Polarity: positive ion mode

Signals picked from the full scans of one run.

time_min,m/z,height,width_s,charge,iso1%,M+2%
14.26,870.319,2.1e1,5,-,-,-
14.27,816.392,5.6e1,9,1,63,-
14.27,831.295,5.2e1,4,-,-,-
14.27,808.398,2.4e1,4,-,-,-
14.27,745.523,2.2e1,6,-,-,-
14.27,507.368,2.2e1,3,-,-,-
14.27,507.171,2.0e1,6,-,-,-
14.27,335.155,8.0e1,4,-,-,-
14.27,383.190,3.7e1,5,-,-,-
14.27,1578.797,1.9e1,4,-,-,-
14.28,765.389,6.6e1,7,-,-,-
14.28,254.089,4.1e1,4,-,-,-
14.28,143.962,3.8e1,8,-,-,-
14.29,561.335,6.5e1,4,2,72,-
14.29,1477.847,4.5e1,7,1,98,86
14.29,534.401,4.3e1,4,-,-,-
14.29,689.415,2.1e1,7,-,-,-
14.29,413.193,2.0e1,4,-,-,-
14.30,597.400,5.5e1,5,-,-,-
14.30,619.438,4.1e1,4,-,-,-
14.30,660.458,2.3e1,5,-,-,-
14.31,673.422,8.3e1,5,1,40,-
14.31,245.228,6.0e1,5,-,-,-
14.31,598.397,5.7e1,4,-,-,-
14.31,565.407,5.7e1,4,-,-,-
14.31,655.401,3.3e1,6,1,58,73
14.31,167.110,3.2e1,5,-,-,-
14.31,365.248,3.0e1,5,-,-,-
14.31,625.327,2.4e1,4,-,-,-
14.31,233.160,2.3e1,4,-,-,-
14.31,381.240,2.2e1,5,-,-,-
14.31,386.694,2.1e1,3,-,-,-
14.32,574.395,4.3e1,5,-,-,-
14.32,417.242,3.6e1,7,-,-,-
14.32,632.405,2.4e1,6,-,-,-
14.34,140.994,4.2e1,5,-,-,-
14.35,141.984,4.6e1,22,-,-,-
14.35,839.498,2.8e1,7,-,-,-
14.37,112.517,3.6e1,51,-,-,-
14.37,241.886,1.9e1,4,-,-,-
14.38,182.965,3.2e1,6,-,-,-
14.38,186.981,2.8e1,15,-,-,-
14.38,245.886,2.1e1,4,-,-,-
14.39,142.991,2.4e1,4,-,-,-
14.39,223.988,2.3e1,20,-,-,-
14.40,182.963,3.1e1,11,-,-,-
14.41,639.137,2.8e1,3,-,-,-
14.45,578.192,2.7e1,4,-,-,-
14.45,337.276,2.6e1,10,-,-,-
14.46,290.609,4.7e1,5,-,-,-
14.46,291.605,1.9e1,3,-,-,-
14.47,512.221,2.5e1,7,-,-,-
14.47,536.189,2.4e1,6,-,-,-
14.48,270.599,4.1e1,8,-,-,-
14.48,639.130,3.2e1,3,-,-,-
14.49,352.323,3.6e1,5,-,-,-
14.49,291.610,2.1e1,3,-,-,-
14.49,511.224,3.8e1,9,-,-,-
14.49,186.981,2.8e1,9,-,-,-
14.49,613.212,2.0e1,6,-,-,-
14.50,271.094,8.3e1,25,-,-,-
14.50,1021.443,6.0e1,6,-,-,-
14.50,290.611,4.7e1,11,-,-,-
14.50,115.967,2.3e1,3,-,-,-
14.51,502.227,3.6e1,9,-,-,-
14.51,578.199,2.9e1,3,-,-,-
14.52,223.989,2.0e1,4,-,-,-
14.53,687.118,2.3e1,4,-,-,-
14.54,763.458,5.1e1,6,-,-,-
14.54,537.191,3.4e1,14,-,-,-
14.54,543.191,2.3e1,10,-,-,-
14.54,640.132,2.1e1,5,-,-,-
14.54,284.914,2.0e1,5,-,-,-
14.54,947.523,3.0e1,9,-,-,-
14.54,529.395,2.1e1,4,-,-,-
14.55,502.222,4.2e1,17,-,-,-
14.55,732.435,2.4e1,4,-,-,-
14.55,512.236,2.3e1,4,-,-,-
14.56,449.254,5.9e1,8,-,-,-
14.57,511.227,4.1e1,14,-,-,-
14.58,542.190,4.4e1,10,-,-,-
14.58,576.543,2.0e1,9,-,-,-
14.58,391.227,1.9e1,7,-,-,-
14.59,540.194,7.9e1,27,-,-,-
14.59,685.130,3.0e1,7,-,-,-
14.59,271.597,2.5e1,23,-,-,-
14.59,566.565,2.1e1,9,-,-,-
14.60,502.725,2.5e1,12,-,-,-
14.60,312.262,6.2e1,10,-,-,-
14.60,511.724,2.2e1,17,-,-,-
14.60,457.309,1.9e1,6,-,-,-
14.62,639.133,5.3e1,8,-,-,-
14.62,542.196,4.6e1,5,-,-,-
14.62,578.199,3.8e1,7,-,-,-
14.62,527.233,3.4e1,15,-,-,-
14.62,433.234,3.2e1,13,-,-,-
14.62,579.192,2.1e1,7,-,-,-
14.63,1021.458,6.7e1,21,1,56,59
14.63,352.318,4.1e1,3,1,25,-
14.63,1009.482,2.4e1,4,-,-,-
14.63,321.196,1.9e1,2,-,-,-
14.65,483.273,8.6e1,17,1,27,-
14.65,527.243,3.7e1,12,-,-,-
14.65,528.330,2.6e1,5,-,-,-
14.65,245.882,2.3e1,8,-,-,-
14.65,536.184,2.0e1,3,-,-,-
14.65,1043.434,1.9e1,9,-,-,-
14.65,367.624,3.2e1,3,-,-,-
14.65,1141.554,3.2e1,4,-,-,-
14.65,641.111,3.1e1,7,-,-,-
14.65,1101.567,2.2e1,4,-,-,-
14.65,145.961,1.9e1,4,-,-,-
14.66,683.371,7.1e1,4,-,-,-
14.66,738.387,6.6e1,4,-,-,-
14.66,724.380,4.7e1,4,-,-,-
14.66,685.116,2.9e1,11,-,-,-
14.67,497.313,4.9e1,8,-,-,-
14.67,668.351,4.1e1,4,-,-,-
14.67,624.312,3.9e1,6,-,-,-
14.67,705.380,3.8e1,4,-,-,-
14.67,947.546,3.5e1,6,-,-,-
14.67,948.519,2.2e1,7,-,-,-
14.67,538.189,2.1e1,3,-,-,-
14.67,968.561,2.0e1,6,-,-,-
14.68,449.263,6.5e1,9,-,-,-
14.68,290.608,4.6e1,13,2,33,-
14.68,141.985,4.4e1,16,-,-,-
14.68,1023.450,4.0e1,16,-,-,-
14.68,383.186,3.9e1,5,2,42,-
14.68,618.410,2.7e1,8,-,-,-
14.68,503.227,2.5e1,8,-,-,-
14.68,269.086,2.0e1,3,-,-,-
14.68,552.556,1.9e1,7,-,-,-
14.69,617.423,5.7e1,6,-,-,-
14.69,754.510,5.5e1,4,-,-,-
14.69,547.401,4.9e1,4,-,-,-
14.69,639.120,4.8e1,8,-,-,-
14.69,431.232,3.0e1,3,-,-,-
14.69,811.385,2.8e1,5,-,-,-
14.69,537.199,2.7e1,9,-,-,-
14.69,625.816,2.3e1,5,-,-,-
14.70,354.336,4.1e1,3,-,-,-
14.70,270.597,3.6e1,11,-,-,-
14.70,600.417,3.6e1,6,-,-,-
14.70,633.413,3.3e1,4,-,-,-
14.70,606.597,2.2e1,6,-,-,-
14.71,625.323,4.6e1,6,-,-,-
14.71,512.232,2.9e1,10,-,-,-
14.71,449.263,6.5e1,28,-,-,-
14.71,1023.473,4.4e1,9,-,-,-
14.71,512.227,2.3e1,3,2,74,-
14.72,270.601,3.8e1,6,-,-,-
14.72,578.196,2.9e1,5,-,-,-
14.72,687.128,2.9e1,3,-,-,-
14.72,291.609,2.4e1,9,-,-,-
14.72,616.588,2.2e1,5,-,-,-
14.73,467.273,7.9e1,21,-,-,-
14.74,686.144,2.0e1,7,-,-,-
14.74,1009.507,1.9e1,8,-,-,-
14.75,536.184,2.4e1,5,-,-,-
14.75,615.407,2.0e1,3,-,-,-
14.76,302.980,5.3e1,17,-,-,-
14.76,143.963,5.0e1,5,-,-,-
14.76,744.448,4.7e1,4,-,-,-
14.76,989.529,4.6e1,4,-,-,-
14.76,527.230,4.4e1,8,-,-,-
14.76,433.236,3.6e1,3,-,-,-
14.76,967.540,5.5e1,4,-,-,-
14.76,559.404,3.0e1,4,-,-,-
14.76,767.459,3.0e1,5,-,-,-
14.76,494.472,2.3e1,3,-,-,-
14.76,616.411,2.3e1,4,-,-,-
14.76,606.601,2.0e1,5,-,-,-
14.77,967.556,5.3e1,17,-,-,-
14.77,542.203,4.5e1,12,-,-,-
14.77,641.133,3.2e1,8,-,-,-
14.77,304.971,2.7e1,8,-,-,-
14.77,145.957,2.3e1,8,-,-,-
14.77,534.504,2.3e1,10,-,-,-
14.77,578.571,2.2e1,6,-,-,-
14.77,625.329,2.2e1,5,-,-,-
14.77,528.328,2.1e1,4,-,-,-
14.78,590.563,2.6e1,12,-,-,-
14.78,502.210,2.2e1,4,-,-,-
14.78,554.565,2.0e1,4,-,-,-
14.79,673.436,5.6e1,11,1,49,-
14.79,354.340,4.8e1,5,-,-,-
14.79,433.241,3.2e1,3,-,-,-
14.79,691.442,2.8e1,10,1,61,-
14.79,580.577,2.6e1,4,-,-,-
14.79,383.180,2.2e1,5,-,-,-
14.80,530.381,3.2e1,3,-,-,-
14.80,223.989,2.4e1,10,-,-,-
14.80,506.466,2.3e1,7,-,-,-
14.81,689.485,4.7e1,3,-,-,-
14.81,543.198,4.0e1,2,-,-,-
14.81,454.224,3.7e1,3,2,57,-
14.81,527.426,3.1e1,5,-,-,-
14.81,620.615,2.5e1,5,-,-,-
14.81,695.361,2.0e1,5,-,-,-
14.82,509.423,7.9e1,4,-,-,-
14.82,868.571,4.1e1,4,-,-,-
14.82,987.531,3.4e1,5,-,-,-
14.82,455.224,2.1e1,5,-,-,-
14.82,520.477,2.7e1,6,-,-,-
14.82,245.881,2.1e1,7,-,-,-
14.82,690.475,1.9e1,5,-,-,-
14.83,989.535,3.7e1,12,-,-,-
14.83,696.361,2.8e1,3,-,-,-
14.84,485.286,6.1e1,22,-,-,-
14.84,552.546,2.4e1,9,-,-,-
14.85,536.514,2.9e1,6,-,-,-
14.85,607.178,1.9e1,7,-,-,-
14.86,548.516,2.6e1,4,-,-,-
14.86,538.539,2.1e1,6,-,-,-
14.86,512.227,1.9e1,4,-,-,-
14.86,560.521,1.9e1,3,-,-,-
14.87,582.596,2.1e1,7,-,-,-
14.87,482.460,2.1e1,5,-,-,-
14.87,302.977,7.2e1,11,-,-,-
14.87,566.568,3.4e1,15,-,-,-
14.87,564.543,3.0e1,16,-,-,-
14.87,617.412,2.9e1,4,-,-,-
14.87,576.540,2.8e1,5,-,-,-
14.87,1025.465,2.1e1,8,-,-,-
14.87,498.498,1.9e1,3,-,-,-
14.88,304.977,3.0e1,4,-,-,-
14.88,554.557,2.4e1,6,-,-,-
14.88,526.538,2.3e1,4,-,-,-
14.88,634.629,2.0e1,3,-,-,-
14.88,607.609,1.9e1,9,-,-,-
14.88,685.126,1.9e1,8,-,-,-
14.89,527.234,3.4e1,6,-,-,-
14.89,468.453,2.1e1,14,-,-,-
14.89,468.284,2.1e1,11,-,-,-
14.90,141.986,5.5e1,11,-,-,-
14.90,600.420,4.2e1,14,1,44,-
14.90,767.454,3.5e1,14,-,-,-
14.90,599.402,3.3e1,6,-,-,-
14.90,291.617,2.2e1,13,-,-,-
14.90,609.180,2.0e1,10,-,-,-
14.91,508.485,4.1e1,8,-,-,-
14.91,520.488,2.9e1,10,-,-,-
14.91,550.540,2.7e1,4,-,-,-
14.91,578.560,2.5e1,5,-,-,-
14.91,544.484,2.3e1,5,-,-,-
14.91,731.420,2.1e1,4,-,-,-
14.91,622.614,2.1e1,5,-,-,-
14.91,648.633,2.1e1,8,-,-,-
14.91,256.913,2.0e1,4,-,-,-
14.92,604.580,2.4e1,7,-,-,-
14.92,494.482,2.1e1,5,-,-,-
14.93,632.609,2.8e1,6,-,-,-
14.93,576.551,2.3e1,5,-,-,-
14.93,509.281,2.0e1,3,-,-,-
14.93,302.982,6.2e1,3,-,-,-
14.93,641.122,2.7e1,5,-,-,-
14.93,643.126,2.3e1,8,-,-,-
14.93,616.415,2.3e1,8,-,-,-
14.94,536.513,3.6e1,4,-,-,-
14.94,540.556,2.6e1,3,-,-,-
14.94,682.150,2.1e1,6,-,-,-
14.94,630.607,2.0e1,5,-,-,-
14.94,638.661,1.9e1,4,-,-,-
14.95,647.435,2.4e1,10,-,-,-
14.95,646.631,2.3e1,6,-,-,-
14.95,492.461,2.3e1,15,-,-,-
14.95,156.993,2.0e1,4,-,-,-
14.96,314.277,8.0e1,22,-,-,-
14.96,580.584,3.2e1,10,-,-,-
14.96,304.973,2.9e1,22,-,-,-
14.96,284.916,2.8e1,3,-,-,-
14.96,510.494,2.8e1,6,-,-,-
14.96,580.213,2.6e1,8,-,-,-
14.96,1025.481,2.4e1,7,-,-,-
14.97,354.338,8.2e1,5,1,32,-
14.97,534.496,3.2e1,6,-,-,-
14.97,620.627,2.3e1,5,-,-,-
14.97,967.550,2.2e1,7,-,-,-
14.97,715.191,2.0e1,6,-,-,-
14.97,399.393,2.0e1,3,-,-,-
14.97,603.404,1.9e1,4,-,-,-
14.98,608.609,3.8e1,12,-,-,-
14.98,636.657,2.7e1,4,-,-,-
14.98,790.526,2.4e1,6,1,79,-
14.98,599.412,4.9e1,8,-,-,-
14.98,639.397,4.4e1,3,-,-,-
14.98,831.530,3.4e1,5,-,-,-
14.98,615.398,2.7e1,11,-,-,-
14.98,608.603,2.6e1,5,-,-,-
14.98,604.574,2.2e1,3,-,-,-
14.99,598.462,3.0e1,4,-,-,-
14.99,568.576,2.8e1,6,-,-,-
14.99,664.679,2.4e1,7,-,-,-
14.99,615.412,2.4e1,7,-,-,-
14.99,660.655,2.3e1,3,-,-,-
14.99,560.522,2.0e1,7,-,-,-
15.00,243.883,6.9e1,4,1,23,-
15.00,302.977,6.5e1,8,-,-,-
15.00,271.087,4.1e1,4,-,-,-
15.00,341.164,3.3e1,4,-,-,-
15.00,580.575,3.1e1,2,-,-,-
15.00,733.447,2.7e1,5,-,-,-
15.00,582.225,2.2e1,13,1,41,-
15.01,336.324,5.0e1,6,-,-,-
15.01,335.164,4.1e1,5,-,-,-
15.01,524.523,2.8e1,5,-,-,-
15.01,824.544,2.6e1,5,1,69,-
15.01,610.630,2.5e1,6,-,-,-
15.01,638.648,2.5e1,3,-,-,-
15.01,494.471,2.5e1,10,-,-,-
15.01,843.430,2.4e1,5,-,-,-
15.01,832.538,2.2e1,5,-,-,-
15.01,281.247,2.1e1,5,-,-,-
15.02,496.487,2.8e1,18,-,-,-
15.02,538.208,1.9e1,10,-,-,-
15.03,354.333,7.1e1,3,-,-,-
15.03,538.540,3.3e1,4,-,-,-
15.03,554.565,2.9e1,14,-,-,-
15.03,551.543,2.5e1,3,-,-,-
15.03,646.635,2.3e1,4,-,-,-
15.03,518.470,1.9e1,4,-,-,-
15.04,606.598,3.4e1,12,-,-,-
15.04,554.429,2.0e1,5,-,-,-
15.04,284.912,4.2e1,9,-,-,-
15.04,592.583,3.4e1,16,-,-,-
15.04,991.545,3.3e1,19,-,-,-
15.04,536.513,3.1e1,3,-,-,-
15.04,496.480,3.1e1,4,-,-,-
15.04,604.583,2.6e1,5,-,-,-
15.04,544.211,2.4e1,4,-,-,-
15.04,256.917,2.2e1,2,-,-,-
15.05,548.521,3.6e1,7,-,-,-
15.05,448.251,2.8e1,4,-,-,-
15.05,582.597,2.6e1,7,-,-,-
15.05,185.986,1.9e1,4,-,-,-
15.06,603.419,3.2e1,6,-,-,-
15.06,620.256,2.1e1,3,-,-,-
15.06,498.500,2.0e1,7,-,-,-
15.07,621.268,5.9e1,4,-,-,-
15.07,564.551,4.1e1,9,-,-,-
15.07,532.487,2.6e1,3,-,-,-
15.07,539.535,1.9e1,6,-,-,-
15.08,737.479,6.2e1,7,-,-,-
15.08,713.488,5.8e1,8,-,-,-
15.08,730.518,5.5e1,6,-,-,-
15.08,551.427,5.1e1,5,-,-,-
15.08,385.198,4.0e1,5,-,-,-
15.08,599.429,3.7e1,3,-,-,-
15.08,145.955,3.6e1,6,-,-,-
15.08,608.600,3.6e1,3,-,-,-
15.08,357.297,3.5e1,4,-,-,-
15.08,632.614,2.9e1,9,-,-,-
15.08,588.544,2.4e1,9,-,-,-
15.08,114.014,2.3e1,5,-,-,-
15.09,543.201,6.6e1,24,-,-,-
15.09,467.276,6.3e1,17,1,29,-
15.09,496.491,2.6e1,8,-,-,-
15.09,271.097,2.3e1,5,-,-,-
15.09,566.560,3.7e1,6,-,-,-
15.09,562.530,3.4e1,4,-,-,-
15.09,602.564,2.6e1,7,-,-,-
15.09,992.563,2.2e1,4,-,-,-
15.09,167.987,2.0e1,10,-,-,-
15.09,663.666,1.9e1,8,-,-,-
15.11,733.449,4.8e1,5,-,-,-
15.11,559.389,4.3e1,5,-,-,-
15.11,291.269,4.1e1,5,-,-,-
15.11,239.236,2.7e1,3,-,-,-
15.11,623.630,2.6e1,8,-,-,-
15.11,510.409,2.6e1,3,-,-,-
15.11,535.500,2.0e1,4,-,-,-
15.12,975.558,6.9e1,6,1,71,-
15.12,447.246,4.8e1,11,-,-,-
15.12,574.536,2.9e1,6,-,-,-
15.12,969.573,2.5e1,8,-,-,-
15.12,156.992,2.0e1,9,-,-,-
15.12,682.152,1.9e1,2,-,-,-
15.13,145.957,5.1e1,43,-,-,-
15.13,554.557,3.2e1,4,-,-,-
15.13,658.621,2.5e1,5,-,-,-
15.13,970.599,2.2e1,3,-,-,-
15.14,509.271,3.8e1,10,-,-,-
15.14,562.540,3.5e1,10,-,-,-
15.14,554.421,3.4e1,5,-,-,-
15.14,506.251,2.7e1,3,-,-,-
15.14,453.782,2.5e1,14,-,-,-
15.14,605.581,2.2e1,14,-,-,-
15.14,558.502,2.0e1,9,-,-,-
15.14,494.817,2.0e1,5,-,-,-
15.14,765.491,2.0e1,7,-,-,-
15.14,114.015,3.2e1,33,-,-,-
15.14,537.523,2.5e1,7,-,-,-
15.14,644.604,2.3e1,4,-,-,-
15.14,565.549,2.1e1,8,-,-,-
15.14,579.565,1.9e1,8,-,-,-
15.15,548.512,3.7e1,6,-,-,-
15.15,648.647,3.5e1,8,-,-,-
15.15,596.617,3.2e1,3,-,-,-
15.15,546.504,2.7e1,4,-,-,-
